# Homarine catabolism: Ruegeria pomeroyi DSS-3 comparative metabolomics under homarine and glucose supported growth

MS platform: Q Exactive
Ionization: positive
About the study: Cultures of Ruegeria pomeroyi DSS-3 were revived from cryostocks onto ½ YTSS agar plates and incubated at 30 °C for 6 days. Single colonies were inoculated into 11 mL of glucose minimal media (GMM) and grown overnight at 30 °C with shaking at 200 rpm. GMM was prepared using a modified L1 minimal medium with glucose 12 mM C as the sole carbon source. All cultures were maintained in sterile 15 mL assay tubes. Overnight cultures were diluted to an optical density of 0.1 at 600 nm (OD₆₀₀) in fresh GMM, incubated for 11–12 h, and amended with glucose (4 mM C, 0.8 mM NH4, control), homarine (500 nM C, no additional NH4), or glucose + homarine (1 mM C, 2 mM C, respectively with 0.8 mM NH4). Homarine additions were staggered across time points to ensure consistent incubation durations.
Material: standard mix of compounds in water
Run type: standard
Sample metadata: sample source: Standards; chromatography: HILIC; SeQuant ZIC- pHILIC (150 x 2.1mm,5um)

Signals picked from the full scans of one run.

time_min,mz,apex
0.10,60.045,8.5e6
0.10,231.116,3.6e6
0.10,212.074,8.2e5
0.10,74.061,7.2e5
0.10,84.045,6.6e5
0.10,95.050,6.4e5
0.10,76.040,3.6e5
0.10,228.069,3.0e5
0.12,214.090,6.6e7
0.12,158.027,6.5e6
0.12,84.056,3.6e6
0.12,85.040,2.2e6
0.12,141.000,1.8e6
0.12,124.087,9.7e5
0.12,99.056,8.5e5
0.12,91.055,8.1e5
0.12,93.022,6.9e5
0.12,98.072,6.6e5
0.12,73.040,6.4e5
0.12,81.045,4.7e5
0.12,73.066,4.6e5
0.12,112.051,4.2e5
0.12,101.060,2.9e5
0.14,118.065,6.9e5
0.14,88.076,6.3e5
0.14,136.062,5.3e5
0.14,111.092,4.1e5
0.14,123.056,3.6e5
0.14,97.077,3.0e5
0.14,100.051,2.8e5
0.14,89.035,2.6e5
0.14,87.092,2.5e5
0.15,338.342,7.2e5
0.15,61.040,4.7e5
0.15,101.071,3.8e5
0.15,149.023,3.5e5
0.15,87.056,3.3e5
0.15,100.076,2.6e5
0.15,114.067,2.5e5
0.17,123.100,2.5e5
0.24,80.050,2.9e5
0.46,118.065,3.3e5
0.77,118.065,3.6e5
0.85,118.065,3.5e5
1.32,432.118,1.8e6
1.32,437.073,7.1e5
1.37,352.233,3.6e6
1.37,396.259,2.9e5
1.37,335.206,2.5e5
1.44,308.207,9.3e5
1.44,336.165,7.1e5
1.44,364.197,3.1e5
1.45,159.102,2.0e6
1.45,285.131,5.7e5
1.47,118.065,4.8e5
1.48,352.197,2.9e5
1.50,260.149,1.9e6
1.50,131.070,1.8e6
1.50,271.115,1.5e6
1.50,74.097,1.0e6
1.52,145.086,3.2e6
1.52,217.107,1.8e6
1.52,133.086,1.6e6
1.52,294.191,1.4e6
1.52,266.160,9.1e5
1.52,350.181,3.6e5
1.52,85.065,2.8e5
1.52,128.071,2.6e5
1.53,115.076,4.4e6
1.53,255.084,1.8e6
1.53,278.160,7.6e5
1.53,322.150,7.5e5
1.55,87.045,2.9e6
1.55,234.134,2.5e6
1.55,250.129,2.1e6
1.55,233.102,1.5e6
1.55,248.113,4.0e5
1.55,147.065,3.7e5
1.55,129.055,3.6e5
1.56,305.049,8.2e5
1.56,118.065,4.9e5
1.56,219.123,2.6e5
1.58,292.139,2.3e6
1.58,297.094,7.1e5
1.58,320.170,5.4e5
1.58,268.212,3.3e5
1.58,241.105,2.7e5
1.58,234.097,2.6e5
1.59,220.118,1.8e6
1.59,221.185,6.7e5
1.59,251.185,4.0e5
1.61,246.134,2.0e6
1.61,130.086,7.2e5
1.61,248.095,2.6e5
1.62,207.159,3.1e6
1.62,224.186,1.9e6
1.62,203.091,1.1e6
1.62,119.071,8.3e5
1.62,280.175,6.3e5
1.62,151.097,2.7e5
1.64,101.060,3.6e6
1.64,257.100,1.3e6
1.64,218.102,1.1e6
1.64,117.055,8.3e5
1.64,252.144,5.5e5
1.64,225.196,4.8e5
1.64,232.118,4.3e5
1.64,201.076,2.8e5
1.67,204.087,7.3e6
1.67,260.165,3.3e6
1.67,163.133,4.8e5
1.67,245.113,4.4e5
1.67,264.144,3.2e5
1.68,241.068,1.8e6
1.68,236.113,1.2e6
1.68,130.086,8.0e5
1.68,219.086,7.2e5
1.70,115.039,3.5e5
1.73,84.045,4.0e5
1.75,85.029,1.9e6
1.75,148.097,1.0e6
1.75,278.160,6.0e5
1.75,336.165,3.0e5
1.76,223.125,1.6e6
1.76,116.071,5.5e5
1.76,299.110,5.3e5
1.79,306.118,1.9e6
1.79,311.074,4.2e5
1.79,334.150,4.2e5
1.81,217.078,5.3e5
1.82,223.200,8.2e5
1.84,156.138,3.0e5
1.87,137.164,9.2e6
1.87,133.138,2.8e6
1.87,138.167,6.7e5
1.87,134.145,5.7e5
1.87,132.132,2.6e5
1.93,248.113,3.3e6
1.93,231.086,9.7e5
1.93,253.068,6.7e5
1.93,276.144,6.0e5
1.93,290.123,5.6e5
1.93,113.060,4.0e5
1.97,130.086,3.8e5
2.05,264.144,1.0e6
2.06,134.081,2.8e6
2.06,85.029,2.4e6
2.06,241.068,2.3e6
2.06,117.055,1.6e6
2.06,236.113,1.0e6
2.06,80.050,7.7e5
2.06,120.066,6.4e5
2.06,322.150,5.9e5
2.06,257.042,4.9e5
2.12,114.092,6.8e5
2.14,148.097,9.3e5
2.16,211.058,4.4e6
2.16,221.185,9.8e5
2.16,318.166,6.2e5
2.16,239.139,5.2e5
2.16,227.032,4.0e5
2.16,188.092,3.8e5
2.16,261.177,3.5e5
2.16,103.039,3.3e5
2.16,217.160,2.7e5
2.20,206.102,7.1e6
2.20,306.101,2.1e6
2.20,189.076,2.0e6
2.20,234.134,5.5e5
2.20,288.108,4.4e5
2.20,171.065,4.4e5
2.20,239.053,3.0e5
2.22,118.032,9.2e6
2.22,87.045,4.7e6
2.22,90.038,3.9e6
2.22,234.097,1.4e6
2.22,320.080,1.1e6
2.22,103.039,6.3e5
2.22,159.059,5.1e5
2.22,128.071,3.6e5
2.23,220.082,3.3e6
2.23,223.046,2.6e6
2.23,177.040,1.0e6
2.23,205.035,7.5e5
2.23,271.985,6.2e5
2.23,269.987,6.2e5
2.23,192.087,3.5e5
2.23,151.097,2.9e5
2.23,245.028,2.9e5
2.23,299.062,2.6e5
2.25,213.073,6.0e6
2.25,343.136,2.1e6
2.25,357.116,1.5e6
2.25,131.070,1.2e6
2.25,352.160,1.2e6
2.25,105.055,9.7e5
2.25,338.181,8.7e5
2.25,191.091,7.6e5
2.25,217.107,5.4e5
2.25,438.197,4.6e5
2.25,335.134,3.7e5
2.25,393.187,3.7e5
2.25,115.076,3.6e5
2.25,100.076,3.3e5
2.25,379.208,3.2e5
2.25,424.218,3.2e5
2.25,380.192,2.7e5
2.25,133.086,2.6e5
2.26,172.097,1.3e6
2.26,154.086,9.8e5
2.26,190.107,6.9e5
2.26,126.092,4.5e5
2.26,176.092,2.6e5
2.30,229.068,4.7e5
2.31,211.058,2.4e6
2.31,86.061,3.0e5
2.33,136.062,6.3e5
2.33,227.032,2.6e5
2.34,298.097,8.7e6
2.57,266.123,3.0e5
2.66,118.065,3.5e5
2.71,85.077,3.5e5
2.82,127.050,5.3e5
3.09,329.121,3.0e5
3.28,153.077,3.0e5
3.32,122.071,3.1e5
3.35,123.100,3.1e5
3.40,140.082,6.9e7
3.40,92.037,1.1e6
3.40,141.079,7.7e5
3.40,81.045,5.4e5
3.43,98.072,6.6e6
3.43,101.071,6.3e6
3.43,73.077,5.0e6
3.43,112.087,3.0e6
3.43,97.077,2.4e6
3.43,87.092,2.1e6
3.43,85.077,1.1e6
3.43,124.087,1.0e6
3.43,110.072,9.7e5
3.43,122.071,9.0e5
3.43,103.087,9.0e5
3.43,102.067,6.8e5
3.43,151.098,6.5e5
3.43,111.092,5.2e5
3.43,127.087,4.1e5
3.43,113.071,3.6e5
3.43,84.056,3.5e5
3.43,126.066,3.5e5
3.43,95.061,3.5e5
3.43,125.082,3.3e5
3.43,86.061,3.0e5
3.43,125.071,2.8e5
3.43,138.066,2.7e5
3.43,163.098,2.6e5
3.43,75.056,2.6e5
3.72,137.059,3.7e5
3.78,252.109,6.7e7
3.78,163.133,2.5e5
3.80,136.062,2.0e7
3.80,253.106,9.6e5
3.83,254.115,5.2e5
3.99,122.097,3.2e6
3.99,118.065,1.3e6
4.00,266.123,2.6e5
4.06,60.045,3.0e5
4.06,178.159,2.8e5
4.09,166.123,3.0e8
4.09,121.065,4.2e7
4.09,103.055,3.5e6
4.09,91.055,2.4e6
4.09,144.081,9.8e5
4.09,459.150,9.7e5
4.09,352.088,4.1e5
4.11,118.065,4.9e6
4.11,167.120,1.2e6
4.11,165.115,9.7e5
4.11,93.070,8.6e5
4.11,123.092,3.7e5
4.14,92.037,9.9e5
4.14,150.128,3.7e5
4.15,136.112,4.9e5
4.56,137.046,3.3e6
4.61,86.061,2.5e5
4.82,233.158,6.7e6
4.89,84.045,9.8e5
4.90,85.029,4.7e5
4.92,232.154,5.7e7
5.05,137.059,2.4e6
5.08,136.062,1.3e8
5.08,119.035,5.3e5
5.10,177.088,4.4e5
5.12,84.045,1.0e6
5.12,74.097,6.5e5
5.13,102.055,1.5e6
5.19,84.045,1.0e6
5.19,118.065,4.3e5
5.24,249.121,4.1e5
5.47,114.066,8.3e7
5.47,227.125,4.9e6
5.49,115.063,9.6e5
5.61,136.994,1.4e6
5.62,148.060,1.2e6
5.96,136.112,3.9e5
6.15,276.196,7.4e5
6.29,338.342,5.9e5
6.31,61.040,3.1e6
6.40,218.139,4.6e7
6.47,220.143,3.6e5
6.50,86.061,2.6e5
6.57,232.154,7.6e5
6.57,98.072,5.7e5
6.57,97.077,4.1e5
6.57,112.087,3.9e5
6.57,122.071,3.3e5
6.57,124.087,3.0e5
6.57,140.082,2.9e5
6.57,110.072,2.7e5
6.57,121.076,2.6e5
6.59,118.065,4.0e5
6.76,313.089,2.8e5
6.81,232.154,3.4e6
6.81,97.076,2.3e6
6.81,98.072,1.9e6
6.81,166.123,1.9e6
6.81,112.087,1.5e6
6.81,122.071,1.4e6
6.81,287.124,1.2e6
6.81,124.087,1.2e6
6.81,140.082,1.1e6
6.81,110.072,1.1e6
6.81,136.087,9.8e5
6.81,114.066,7.2e5
6.81,111.092,5.3e5
6.81,151.098,5.3e5
6.81,154.097,5.0e5
6.81,137.082,4.9e5
6.81,141.066,4.9e5
6.81,84.045,4.7e5
6.81,121.065,4.6e5
6.81,95.061,4.6e5
6.81,163.098,4.2e5
6.81,86.061,3.8e5
6.81,125.071,3.8e5
6.81,150.103,3.7e5
6.81,204.087,3.3e5
6.81,252.109,3.2e5
6.81,143.082,3.2e5
6.81,123.055,3.1e5
6.81,99.056,2.8e5
6.81,85.077,2.7e5
6.81,109.076,2.6e5
6.81,94.066,2.6e5
6.81,108.056,2.5e5
6.87,104.053,5.5e5
6.92,234.077,5.1e5
6.94,118.065,4.6e5
7.00,104.053,1.1e6
7.01,150.058,1.9e7
7.01,133.032,4.5e6
7.01,102.055,3.4e5
7.05,98.072,2.7e5
7.11,144.102,2.3e7
7.13,145.105,1.8e6
7.13,74.097,7.4e5
7.13,333.115,3.1e5
7.19,287.127,4.5e5
7.25,132.102,1.0e7
7.25,168.099,4.0e5
7.25,338.160,3.3e5
7.26,86.097,3.3e6
7.26,315.158,9.8e5
7.26,85.051,5.8e5
7.28,127.073,1.4e8
7.28,128.070,3.1e6
7.28,121.040,1.1e6
7.31,184.064,2.7e7
7.31,310.129,1.5e7
7.31,104.107,1.2e6
7.31,340.155,7.6e5
7.31,242.117,6.9e5
7.31,287.163,2.9e5
7.34,206.046,1.8e6
7.36,222.020,5.4e5
7.36,389.102,4.7e5
7.41,92.037,9.2e5
7.41,93.045,9.0e5
7.50,178.123,3.4e5
7.52,93.045,1.4e6
7.55,139.050,1.1e8
7.55,180.077,5.9e5
7.56,121.040,4.3e6
7.56,95.061,7.1e5
7.59,266.123,2.7e6
7.59,140.047,9.0e5
7.59,119.992,3.8e5
7.61,179.005,1.9e8
7.61,83.061,2.7e6
7.61,92.037,8.8e5
7.61,163.981,3.2e5
